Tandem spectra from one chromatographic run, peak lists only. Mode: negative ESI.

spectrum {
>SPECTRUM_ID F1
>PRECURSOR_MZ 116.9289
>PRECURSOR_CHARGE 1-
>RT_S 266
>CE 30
73.030 = 1
99.926 = 2
116.929 = 100
}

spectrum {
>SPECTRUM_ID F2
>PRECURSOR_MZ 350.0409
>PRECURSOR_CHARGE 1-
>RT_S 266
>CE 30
61.989 = 92
176.181 = 90
229.113 = 87
303.877 = 100
}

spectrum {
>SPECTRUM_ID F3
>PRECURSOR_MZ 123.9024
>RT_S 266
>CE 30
50.360 = 10
51.537 = 11
63.742 = 11
82.175 = 11
94.030 = 26
119.385 = 12
123.903 = 100
}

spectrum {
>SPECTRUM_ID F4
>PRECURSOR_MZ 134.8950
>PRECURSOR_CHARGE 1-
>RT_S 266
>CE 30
47.924 = 2
134.895 = 100
}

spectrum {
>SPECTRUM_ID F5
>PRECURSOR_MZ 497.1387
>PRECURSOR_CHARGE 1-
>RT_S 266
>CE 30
57.007 = 19
209.086 = 100
350.042 = 24
419.854 = 26
}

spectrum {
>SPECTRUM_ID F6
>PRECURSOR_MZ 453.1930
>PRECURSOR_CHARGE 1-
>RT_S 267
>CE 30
209.087 = 59
222.145 = 40
233.905 = 53
260.714 = 46
355.249 = 44
358.069 = 40
395.117 = 100
419.059 = 44
423.184 = 64
}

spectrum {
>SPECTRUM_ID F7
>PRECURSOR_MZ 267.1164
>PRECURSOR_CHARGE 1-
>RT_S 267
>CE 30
91.121 = 19
136.512 = 18
191.673 = 16
267.117 = 100
}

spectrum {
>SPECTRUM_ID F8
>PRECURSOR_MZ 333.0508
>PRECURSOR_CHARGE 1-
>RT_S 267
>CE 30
69.958 = 9
80.965 = 100
102.894 = 9
149.090 = 10
154.948 = 81
155.948 = 15
217.988 = 10
}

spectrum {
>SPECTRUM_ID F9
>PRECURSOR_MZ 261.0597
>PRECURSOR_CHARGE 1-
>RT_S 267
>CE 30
68.786 = 5
95.415 = 7
100.548 = 6
102.378 = 6
108.157 = 5
186.177 = 6
261.060 = 100
}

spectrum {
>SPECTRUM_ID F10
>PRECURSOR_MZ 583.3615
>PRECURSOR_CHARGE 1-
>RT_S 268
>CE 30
71.173 = 12
99.009 = 100
126.496 = 12
156.447 = 11
264.805 = 12
359.000 = 12
}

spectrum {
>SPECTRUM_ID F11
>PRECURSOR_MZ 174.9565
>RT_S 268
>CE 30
44.998 = 21
111.046 = 1
112.049 = 4
118.967 = 8
130.024 = 1
130.059 = 4
146.962 = 100
155.949 = 1
156.945 = 1
174.956 = 11
}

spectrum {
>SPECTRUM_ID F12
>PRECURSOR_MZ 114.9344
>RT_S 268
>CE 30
90.929 = 5
94.964 = 6
114.935 = 100
}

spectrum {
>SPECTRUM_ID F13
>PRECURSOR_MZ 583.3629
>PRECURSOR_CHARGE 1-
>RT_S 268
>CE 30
99.002 = 20
99.009 = 100
118.925 = 13
216.241 = 13
410.227 = 17
}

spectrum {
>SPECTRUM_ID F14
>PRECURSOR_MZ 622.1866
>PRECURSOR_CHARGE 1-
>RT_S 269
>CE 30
179.530 = 47
324.579 = 56
334.138 = 100
348.800 = 55
476.505 = 45
}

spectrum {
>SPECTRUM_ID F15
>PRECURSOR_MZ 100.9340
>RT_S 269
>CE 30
57.035 = 8
59.014 = 12
73.030 = 30
100.934 = 100
}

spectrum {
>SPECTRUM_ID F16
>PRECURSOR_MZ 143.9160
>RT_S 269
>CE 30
52.922 = 7
99.926 = 100
143.917 = 31
}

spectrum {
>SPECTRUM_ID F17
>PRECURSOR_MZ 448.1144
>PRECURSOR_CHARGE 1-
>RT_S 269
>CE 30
80.966 = 30
242.743 = 11
334.134 = 100
435.746 = 11
}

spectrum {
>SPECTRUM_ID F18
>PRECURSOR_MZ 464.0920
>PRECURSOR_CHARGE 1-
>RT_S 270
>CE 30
65.894 = 14
108.958 = 12
312.307 = 12
334.135 = 100
411.179 = 13
}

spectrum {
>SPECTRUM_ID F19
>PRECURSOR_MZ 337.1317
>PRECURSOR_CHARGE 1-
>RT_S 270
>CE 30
58.023 = 11
80.966 = 28
82.961 = 100
82.970 = 15
181.091 = 11
337.134 = 62
}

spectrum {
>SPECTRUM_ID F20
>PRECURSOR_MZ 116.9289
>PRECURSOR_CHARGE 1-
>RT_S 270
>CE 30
73.030 = 1
99.926 = 2
116.929 = 100
}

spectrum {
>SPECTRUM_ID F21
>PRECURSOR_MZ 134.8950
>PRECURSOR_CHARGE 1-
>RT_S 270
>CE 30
134.048 = 4
134.868 = 5
134.895 = 100
134.922 = 1
135.032 = 2
135.046 = 3
}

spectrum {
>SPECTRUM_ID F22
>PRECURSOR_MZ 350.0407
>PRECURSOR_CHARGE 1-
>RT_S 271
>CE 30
61.989 = 100
116.072 = 73
138.910 = 57
325.222 = 67
}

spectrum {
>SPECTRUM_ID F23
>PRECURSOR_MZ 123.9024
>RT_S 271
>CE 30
94.030 = 9
114.990 = 8
123.903 = 100
}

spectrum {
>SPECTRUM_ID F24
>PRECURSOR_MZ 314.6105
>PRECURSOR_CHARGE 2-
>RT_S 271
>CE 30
79.958 = 47
80.966 = 100
81.876 = 27
98.643 = 33
202.967 = 28
295.865 = 29
580.776 = 30
}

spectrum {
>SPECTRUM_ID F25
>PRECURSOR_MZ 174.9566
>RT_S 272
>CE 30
44.998 = 20
85.030 = 1
86.033 = 1
86.070 = 1
111.045 = 1
112.049 = 5
118.967 = 8
129.056 = 2
130.023 = 1
130.060 = 5
146.962 = 100
155.948 = 2
156.944 = 2
174.956 = 8
}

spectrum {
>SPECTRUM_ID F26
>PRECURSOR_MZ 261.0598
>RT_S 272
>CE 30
53.653 = 8
66.499 = 8
99.293 = 8
157.841 = 7
166.148 = 7
261.060 = 100
}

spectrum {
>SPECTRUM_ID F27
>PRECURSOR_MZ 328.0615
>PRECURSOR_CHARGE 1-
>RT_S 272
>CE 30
89.907 = 3
150.901 = 3
294.131 = 3
328.062 = 100
}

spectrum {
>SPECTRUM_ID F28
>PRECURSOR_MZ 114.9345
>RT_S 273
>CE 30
79.671 = 4
93.440 = 6
114.934 = 100
}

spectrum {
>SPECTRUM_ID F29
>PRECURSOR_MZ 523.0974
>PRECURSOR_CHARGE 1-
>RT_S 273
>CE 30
62.074 = 70
121.997 = 64
201.091 = 74
319.056 = 100
423.013 = 76
}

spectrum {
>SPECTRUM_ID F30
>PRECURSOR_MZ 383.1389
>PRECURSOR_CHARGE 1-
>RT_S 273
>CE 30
60.288 = 22
67.407 = 23
80.965 = 100
98.801 = 23
383.137 = 26
}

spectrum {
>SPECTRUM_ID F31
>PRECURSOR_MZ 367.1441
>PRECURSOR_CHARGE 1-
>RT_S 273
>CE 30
50.950 = 7
80.965 = 100
165.122 = 6
261.744 = 7
301.179 = 7
367.144 = 10
}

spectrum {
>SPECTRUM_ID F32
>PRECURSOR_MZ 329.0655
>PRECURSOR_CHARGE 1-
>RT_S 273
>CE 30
179.111 = 12
186.896 = 13
202.091 = 13
300.032 = 18
329.066 = 100
}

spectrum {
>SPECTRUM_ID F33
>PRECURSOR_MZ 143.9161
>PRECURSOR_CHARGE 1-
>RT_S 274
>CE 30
40.870 = 6
50.473 = 6
80.414 = 7
99.926 = 100
106.563 = 6
143.916 = 29
}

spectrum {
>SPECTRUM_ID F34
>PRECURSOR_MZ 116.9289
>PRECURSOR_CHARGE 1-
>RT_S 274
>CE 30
73.030 = 1
99.926 = 2
116.929 = 100
}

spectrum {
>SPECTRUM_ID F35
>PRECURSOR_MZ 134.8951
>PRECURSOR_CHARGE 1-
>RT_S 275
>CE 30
63.084 = 1
134.895 = 100
}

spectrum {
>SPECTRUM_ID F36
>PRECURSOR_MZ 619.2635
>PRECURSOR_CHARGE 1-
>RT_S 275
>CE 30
85.030 = 64
103.041 = 100
145.885 = 44
233.804 = 46
}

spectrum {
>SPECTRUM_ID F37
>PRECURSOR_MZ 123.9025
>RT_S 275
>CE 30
63.947 = 7
94.030 = 10
123.902 = 100
}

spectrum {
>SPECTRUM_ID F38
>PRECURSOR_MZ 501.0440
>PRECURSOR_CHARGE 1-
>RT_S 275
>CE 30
97.100 = 6
114.055 = 5
120.867 = 6
165.861 = 5
324.696 = 6
501.045 = 100
}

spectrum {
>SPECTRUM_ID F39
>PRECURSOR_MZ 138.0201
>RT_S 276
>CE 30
52.130 = 4
138.020 = 100
}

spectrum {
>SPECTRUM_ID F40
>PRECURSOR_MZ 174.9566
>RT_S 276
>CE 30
44.998 = 22
59.014 = 2
85.030 = 1
86.033 = 1
99.926 = 1
112.049 = 4
118.967 = 10
129.057 = 1
130.023 = 2
130.060 = 5
146.962 = 100
156.944 = 2
174.957 = 8
}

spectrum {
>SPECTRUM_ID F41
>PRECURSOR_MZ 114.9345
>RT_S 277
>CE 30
41.787 = 4
46.918 = 4
53.955 = 5
114.935 = 100
}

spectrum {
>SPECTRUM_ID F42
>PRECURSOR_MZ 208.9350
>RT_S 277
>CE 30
76.971 = 98
166.069 = 51
191.057 = 100
}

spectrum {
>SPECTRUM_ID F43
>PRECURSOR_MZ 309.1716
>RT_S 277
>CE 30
80.965 = 12
90.986 = 16
100.934 = 11
179.108 = 31
244.760 = 7
244.940 = 9
246.956 = 81
247.957 = 12
251.924 = 9
261.942 = 9
262.950 = 41
264.968 = 29
272.971 = 33
279.954 = 100
290.983 = 44
291.988 = 10
}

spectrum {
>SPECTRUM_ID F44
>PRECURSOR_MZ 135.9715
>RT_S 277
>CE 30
81.887 = 19
110.862 = 17
113.961 = 17
135.971 = 100
}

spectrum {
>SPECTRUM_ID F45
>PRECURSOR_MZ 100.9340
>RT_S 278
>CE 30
55.019 = 1
57.035 = 4
59.014 = 6
73.030 = 18
100.934 = 100
}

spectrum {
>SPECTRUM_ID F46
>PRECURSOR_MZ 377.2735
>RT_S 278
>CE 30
90.957 = 43
116.929 = 100
136.895 = 41
361.346 = 50
}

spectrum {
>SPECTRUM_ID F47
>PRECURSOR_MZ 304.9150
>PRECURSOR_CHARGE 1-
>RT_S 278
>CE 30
58.432 = 38
80.997 = 42
101.735 = 40
146.962 = 54
174.957 = 100
204.598 = 49
265.484 = 39
}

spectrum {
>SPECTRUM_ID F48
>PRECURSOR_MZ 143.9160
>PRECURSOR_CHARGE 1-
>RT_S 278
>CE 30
48.837 = 6
79.432 = 5
99.926 = 100
108.760 = 5
143.916 = 29
}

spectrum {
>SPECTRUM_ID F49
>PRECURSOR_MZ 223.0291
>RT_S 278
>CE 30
60.873 = 21
62.028 = 18
64.358 = 16
67.147 = 20
103.092 = 17
223.028 = 100
}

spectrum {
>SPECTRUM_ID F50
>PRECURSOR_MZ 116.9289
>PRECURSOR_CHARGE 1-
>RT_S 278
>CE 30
73.030 = 1
99.926 = 2
116.929 = 100
}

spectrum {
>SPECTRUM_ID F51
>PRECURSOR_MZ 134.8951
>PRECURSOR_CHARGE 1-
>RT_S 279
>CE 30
134.048 = 5
134.866 = 5
134.895 = 100
135.046 = 2
}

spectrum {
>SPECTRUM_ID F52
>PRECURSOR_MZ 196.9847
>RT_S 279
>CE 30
46.972 = 10
130.993 = 11
177.897 = 34
178.893 = 100
196.985 = 49
}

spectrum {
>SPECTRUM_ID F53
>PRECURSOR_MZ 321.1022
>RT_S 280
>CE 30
71.798 = 2
80.965 = 100
321.102 = 31
}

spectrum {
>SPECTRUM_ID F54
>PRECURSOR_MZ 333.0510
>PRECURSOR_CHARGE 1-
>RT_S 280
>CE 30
130.088 = 77
154.948 = 100
205.263 = 56
228.247 = 61
260.790 = 58
322.871 = 56
}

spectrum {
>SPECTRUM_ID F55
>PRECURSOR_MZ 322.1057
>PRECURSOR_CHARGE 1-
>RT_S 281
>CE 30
80.965 = 100
81.965 = 2
82.961 = 4
322.106 = 11
}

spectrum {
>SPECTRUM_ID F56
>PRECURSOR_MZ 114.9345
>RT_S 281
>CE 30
81.033 = 4
114.934 = 100
}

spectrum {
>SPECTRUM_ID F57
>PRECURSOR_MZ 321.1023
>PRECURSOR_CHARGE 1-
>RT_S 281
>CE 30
57.012 = 1
57.070 = 1
80.965 = 100
81.965 = 6
81.971 = 1
82.961 = 52
222.945 = 1
295.057 = 1
}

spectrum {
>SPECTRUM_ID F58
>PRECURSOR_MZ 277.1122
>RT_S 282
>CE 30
77.066 = 59
80.966 = 100
83.014 = 75
}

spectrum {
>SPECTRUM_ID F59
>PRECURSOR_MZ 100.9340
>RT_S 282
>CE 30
57.035 = 3
59.014 = 5
73.030 = 14
100.934 = 100
}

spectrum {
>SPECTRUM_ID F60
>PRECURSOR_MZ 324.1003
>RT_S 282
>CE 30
80.965 = 35
81.965 = 3
82.961 = 100
100.044 = 2
324.104 = 11
}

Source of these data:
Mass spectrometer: Thermo Orbitrap Exploris 120
Sample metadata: material: sterilized milk culture; strain: isolate FR1; group: thermophile; treatment: thermophilic isolate inoculated, 55 C for 48 hours; method: negative ion mode; chromatography: Reversed phase; ACQUITY UPLC HSS T3 (150 x 2.1mm,1.8um)
Title: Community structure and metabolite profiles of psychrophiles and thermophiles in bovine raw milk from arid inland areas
